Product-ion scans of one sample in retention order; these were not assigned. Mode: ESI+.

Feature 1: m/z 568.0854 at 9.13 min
**HIGH (> 50 %)** 565.5662, 310.3114, 282.2789
**MID (10–50 %)** 566.5694, 327.3387, 311.3122, 309.3269, 299.3067, 283.2798, 117.0909
**LOW (≤ 10 %)** 300.3099, 281.2960, 146.1166

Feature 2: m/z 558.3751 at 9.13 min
**HIGH (> 50 %)** 124.0872
**MID (10–50 %)** 555.4844, 555.3058, 554.6094, 542.4957, 539.4127, 515.3115, 503.3242, 463.3273, 460.3009, 443.3197, 396.7015, 382.2185, 373.0713, 371.2223, 298.9872, 277.0653, 276.2327, 215.1509, 190.9016, 188.9097, 186.8797, 177.0901, 139.1451, 123.0563, 118.0910, 87.0418

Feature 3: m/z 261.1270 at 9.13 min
**HIGH (> 50 %)** 261.1308
**MID (10–50 %)** 257.9077, 175.0622
**LOW (≤ 10 %)** 246.0514, 189.0226, 165.1426, 147.0652, 146.0607, 95.0837

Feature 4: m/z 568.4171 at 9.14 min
**HIGH (> 50 %)** 565.5657, 310.3100, 282.2798
**MID (10–50 %)** 566.5719, 327.3353, 311.3111, 309.3280, 299.3081, 283.2825, 281.2963, 117.0914
**LOW (≤ 10 %)** 328.3381, 312.3095, 175.1354

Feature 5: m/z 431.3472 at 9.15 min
**HIGH (> 50 %)** 98.9844
**MID (10–50 %)** 431.3489, 429.2799, 167.0678, 119.0889
**LOW (≤ 10 %)** 429.3735, 429.1892, 369.2271, 327.0541, 277.1794, 203.0948, 181.9896, 166.0946, 166.0589, 165.0928, 161.1327, 139.0748, 135.1260, 135.0838, 98.0924

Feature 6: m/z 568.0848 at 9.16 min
**HIGH (> 50 %)** 565.5630, 310.3113, 282.2802
**MID (10–50 %)** 566.5687, 311.3143, 309.3285, 299.3059, 283.2848
**LOW (≤ 10 %)** 328.3425, 327.3383, 300.3134, 281.2961, 175.1331, 117.0903

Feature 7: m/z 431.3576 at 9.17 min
**HIGH (> 50 %)** 98.9842
**MID (10–50 %)** 429.3630, 429.3156, 429.2773, 192.1162, 167.0717, 151.0770, 138.1423, 116.9942
**LOW (≤ 10 %)** 429.1931, 428.3420, 413.3528, 403.3468, 386.9846, 337.3142, 326.9948, 241.2001, 230.1859, 207.1078, 203.1048, 196.9752, 192.9028, 191.1069, 179.0727, 168.0154, 167.1749, 165.0941, 150.0613, 141.1331, 136.0863, 129.0738, 115.0545, 95.0731, 95.0330, 83.0836, 83.0511

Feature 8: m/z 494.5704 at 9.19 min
**HIGH (> 50 %)** 494.5678
**MID (10–50 %)** 98.9845
**LOW (≤ 10 %)** 492.5494, 492.3398, 491.4896, 487.8138, 463.8072, 457.3444, 454.3292, 454.2936, 453.3312, 441.8012, 437.2372, 436.3732, 436.2462, 435.3578, 435.3134, 421.3251, 400.0645, 386.4228, 373.3193, 365.3799, 356.9221, 271.2973, 267.1697, 266.2843, 242.2835, 240.2247, 226.2218, 187.0303, 157.1217, 151.1449, 127.0729, 116.9950, 99.0760, 81.1113

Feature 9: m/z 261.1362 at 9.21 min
**HIGH (> 50 %)** 187.1258, 176.0697, 175.0617
**MID (10–50 %)** 231.0322, 205.0991, 203.1797, 189.0721, 171.9038, 133.0531, 121.0800

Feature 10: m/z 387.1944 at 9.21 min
**HIGH (> 50 %)** 387.2001
**MID (10–50 %)** 385.2941, 385.2582, 341.1932
**LOW (≤ 10 %)** 342.7732, 339.3422, 283.2755, 283.1460, 264.2021, 226.0481, 220.1682, 136.1173, 95.0497, 87.0459, 83.0885

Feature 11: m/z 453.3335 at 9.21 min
**HIGH (> 50 %)** 453.3314, 187.0361
**LOW (≤ 10 %)** 451.7784, 451.2169, 433.0743, 216.1036, 188.0365, 184.1352, 171.1479, 140.1022, 125.1338, 123.1187, 119.0008, 118.0014, 117.0888, 98.9839

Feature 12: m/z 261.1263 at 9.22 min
**HIGH (> 50 %)** 261.1302
**MID (10–50 %)** 175.0642, 162.1360, 157.9795
**LOW (≤ 10 %)** 258.2804, 205.1902, 202.1165, 190.9958, 188.0662, 147.0634

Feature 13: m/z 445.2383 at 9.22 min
**HIGH (> 50 %)** 445.2385
**MID (10–50 %)** 443.3357, 443.2950
**LOW (≤ 10 %)** 443.2077, 429.0846, 401.2246, 359.0234, 349.2117, 327.1172, 217.1771, 171.0930, 167.0564, 140.0432

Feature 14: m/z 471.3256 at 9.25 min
**HIGH (> 50 %)** 471.3302
**LOW (≤ 10 %)** 469.6514, 469.4579, 469.3451, 469.2136, 468.4872, 468.3314, 428.9751, 317.1488, 299.2413, 295.2686, 255.0861, 249.0654, 216.0035, 130.0861, 121.1044, 98.9830

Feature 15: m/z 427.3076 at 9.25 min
**HIGH (> 50 %)** 427.3035
**LOW (≤ 10 %)** 425.3715, 425.3084, 424.9410, 367.2183, 354.3340, 349.2836, 259.1030, 221.1214, 203.1396, 194.9869, 177.0961, 164.0823, 151.0703, 149.0538, 83.0874

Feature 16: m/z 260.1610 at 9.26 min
**HIGH (> 50 %)** 258.2789, 231.0271
**MID (10–50 %)** 189.0818, 183.1048, 175.0540, 147.0675, 113.1297

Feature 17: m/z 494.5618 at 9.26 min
**HIGH (> 50 %)** 494.5652
**MID (10–50 %)** 98.9834
**LOW (≤ 10 %)** 492.5363, 492.5046, 489.7562, 475.2881, 453.3477, 445.6656, 437.1921, 435.3567, 435.3142, 435.2676, 375.8924, 373.0621, 316.0345, 286.8207, 284.8126, 267.1746, 249.0410, 230.1670, 230.1071, 221.1475, 185.1295, 173.0170, 157.1197, 149.1332, 116.9919, 109.1011, 96.0875, 87.0481

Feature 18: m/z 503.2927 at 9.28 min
**HIGH (> 50 %)** 501.4348, 501.3148, 495.7944, 488.2817, 484.0887, 460.3373, 457.2857, 415.2311, 387.1828, 383.2414, 370.3314, 305.1451, 282.2803, 263.2079, 242.2840, 198.0841, 164.9874, 117.0557
**MID (10–50 %)** 485.4127, 458.2610, 418.3703, 215.1816

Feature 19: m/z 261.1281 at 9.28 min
**HIGH (> 50 %)** 261.1309
**MID (10–50 %)** 175.0650
**LOW (≤ 10 %)** 231.0284, 190.9967, 151.9160, 133.0646

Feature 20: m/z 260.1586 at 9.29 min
**HIGH (> 50 %)** 258.2946, 175.0620, 90.9796
**MID (10–50 %)** 231.0255, 155.0878

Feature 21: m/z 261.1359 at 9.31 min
**HIGH (> 50 %)** 231.0323, 175.0600
**MID (10–50 %)** 218.2103, 191.1104, 189.1297

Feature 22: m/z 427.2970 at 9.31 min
**HIGH (> 50 %)** 425.4921, 204.1877, 165.0924, 164.0833
**MID (10–50 %)** 425.4559, 341.1863, 336.3295, 291.2245, 276.8911, 186.1335, 179.1088, 90.9762

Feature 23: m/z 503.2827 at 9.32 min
**HIGH (> 50 %)** 503.2836
**MID (10–50 %)** 457.2680, 107.9672
**LOW (≤ 10 %)** 501.3688, 501.2823, 500.4005, 500.3668, 497.3698, 487.2773, 486.3907, 485.3596, 458.2812, 427.1726, 399.2383, 372.4200, 355.1778, 335.1695, 333.1328, 317.1577, 314.9816, 229.1929, 151.1107, 135.0789, 125.0542, 113.0958

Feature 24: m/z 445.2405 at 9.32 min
**HIGH (> 50 %)** 445.2415, 443.3362
**MID (10–50 %)** 399.2298, 85.1036
**LOW (≤ 10 %)** 430.3197, 429.3769, 429.0903, 391.3293, 387.3765, 377.1473, 363.1145, 359.0324, 325.2415, 295.1892, 199.1433, 183.0618, 175.1491, 169.0403

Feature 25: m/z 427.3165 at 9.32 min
**HIGH (> 50 %)** 425.3140, 425.2081, 395.1538, 393.3762, 342.2093, 336.3203, 303.2285, 289.2499, 282.1533, 250.1514, 191.1031, 165.0914

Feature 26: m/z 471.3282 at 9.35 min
**HIGH (> 50 %)** 471.3290
**MID (10–50 %)** 469.2582, 130.0666
**LOW (≤ 10 %)** 469.4406, 469.3864, 468.5314, 468.3591, 468.2628, 440.7830, 434.6501, 243.1289, 223.0682, 193.1601, 95.0847

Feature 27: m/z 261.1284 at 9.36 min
**HIGH (> 50 %)** 261.1301
**LOW (≤ 10 %)** 231.0509, 200.1194, 187.8821, 179.1066, 176.0621, 175.0622, 164.1114, 146.0588, 134.0595, 109.0797

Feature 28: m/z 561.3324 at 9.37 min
**HIGH (> 50 %)** 561.3249, 559.3820, 282.2776
**MID (10–50 %)** 559.5190, 559.1265, 544.3657, 327.3343, 310.3121, 299.3044, 124.0858
**LOW (≤ 10 %)** 548.3255, 541.4487, 539.5215, 521.4977, 515.3120, 514.2607, 513.3694, 512.3556, 508.3846, 495.2917, 494.0006, 473.2804, 458.2675, 457.2818, 397.2007, 389.1768, 358.1380, 347.2534, 331.2076, 309.3253, 282.2239, 281.2985, 221.1342, 207.1065, 138.0582, 87.0382

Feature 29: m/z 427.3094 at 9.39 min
**HIGH (> 50 %)** 425.4895, 425.4048, 425.2805, 424.4427, 257.1547, 242.2836, 238.1613, 90.9778
**MID (10–50 %)** 425.3881, 425.3214, 425.2531, 382.3217, 307.2894, 286.9877, 285.8126, 219.0954

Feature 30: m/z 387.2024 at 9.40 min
**HIGH (> 50 %)** 387.1978
**MID (10–50 %)** 385.2573, 343.2105, 339.3441, 325.1333
**LOW (≤ 10 %)** 385.3380, 385.1823, 360.9728, 341.1822, 340.3578, 283.1834, 237.9742, 179.1417, 175.9905, 147.1221, 89.0555, 74.9433

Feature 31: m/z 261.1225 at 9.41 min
**HIGH (> 50 %)** 242.1477, 231.0259, 225.8400, 176.0722, 176.0089, 175.0604, 160.0362, 146.0594, 136.9105, 86.0590

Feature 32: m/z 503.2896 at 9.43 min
**HIGH (> 50 %)** 501.3804, 501.3392, 501.2114, 487.3911, 457.2768
**MID (10–50 %)** 499.3835, 498.1093, 495.9040, 485.3327, 458.2914, 443.3198, 431.3999, 369.6610, 357.1867, 319.1324, 312.2053, 311.2953, 265.2672, 263.1975, 224.2021, 203.1762, 175.1374, 131.9148, 123.0825, 105.0698

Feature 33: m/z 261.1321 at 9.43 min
**HIGH (> 50 %)** 261.1304
**MID (10–50 %)** 175.0626
**LOW (≤ 10 %)** 244.1196, 189.0889, 146.0613

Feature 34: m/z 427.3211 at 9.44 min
**HIGH (> 50 %)** 425.2875, 425.2216, 380.3855, 354.3497, 343.7748, 253.1411, 226.2077, 223.1671, 211.2449, 205.1125, 165.1015, 90.9806
**MID (10–50 %)** 424.4548, 336.3274, 313.2855, 273.2267, 190.8965

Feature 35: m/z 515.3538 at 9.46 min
**HIGH (> 50 %)** 515.3563
**MID (10–50 %)** 513.3514, 190.8976
**LOW (≤ 10 %)** 513.4261, 513.2964, 512.5062, 512.4310, 512.3757, 512.3028, 469.3190, 468.3643, 457.1471, 414.3008, 369.1958, 356.1908, 353.8132, 349.1595, 331.8410, 283.2320, 267.1807, 98.9824

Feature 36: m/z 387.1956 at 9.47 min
**HIGH (> 50 %)** 387.1975
**MID (10–50 %)** 385.2564
**LOW (≤ 10 %)** 385.3421, 385.2796, 385.2152, 385.1360, 359.9059, 342.2096, 341.1966, 341.1820, 330.2195, 327.1931, 324.3250, 323.1940, 299.0620, 199.1081, 177.1115, 174.9911, 151.0266, 124.0692, 123.1148, 115.0721, 97.0650, 83.0875

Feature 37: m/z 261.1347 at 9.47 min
**HIGH (> 50 %)** 261.1309
**LOW (≤ 10 %)** 259.2721, 231.0283, 190.0802, 188.0735, 177.1358, 175.0569, 148.0694

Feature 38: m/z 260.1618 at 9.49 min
**HIGH (> 50 %)** 260.1646
**MID (10–50 %)** 175.0603
**LOW (≤ 10 %)** 212.8624, 205.0431, 203.0683, 201.1571

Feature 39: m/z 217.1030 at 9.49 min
**HIGH (> 50 %)** 217.1070
**MID (10–50 %)** 153.1068

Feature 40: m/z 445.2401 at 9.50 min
**HIGH (> 50 %)** 445.2449
**MID (10–50 %)** 443.3300
**LOW (≤ 10 %)** 443.2417, 442.2613, 429.2390, 400.2253, 399.2435, 386.0774, 384.7737, 359.0290, 359.0011, 321.1487, 305.1517, 267.1699, 205.1092, 184.8879, 167.1393, 159.1077, 137.1325, 89.0556

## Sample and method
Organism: Homo sapiens
Instrument: maXis
Study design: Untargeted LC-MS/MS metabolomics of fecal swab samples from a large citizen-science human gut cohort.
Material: feces
Extract: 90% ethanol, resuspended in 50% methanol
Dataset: AmericanGut3K dataset
Tags: Fecal
MassIVE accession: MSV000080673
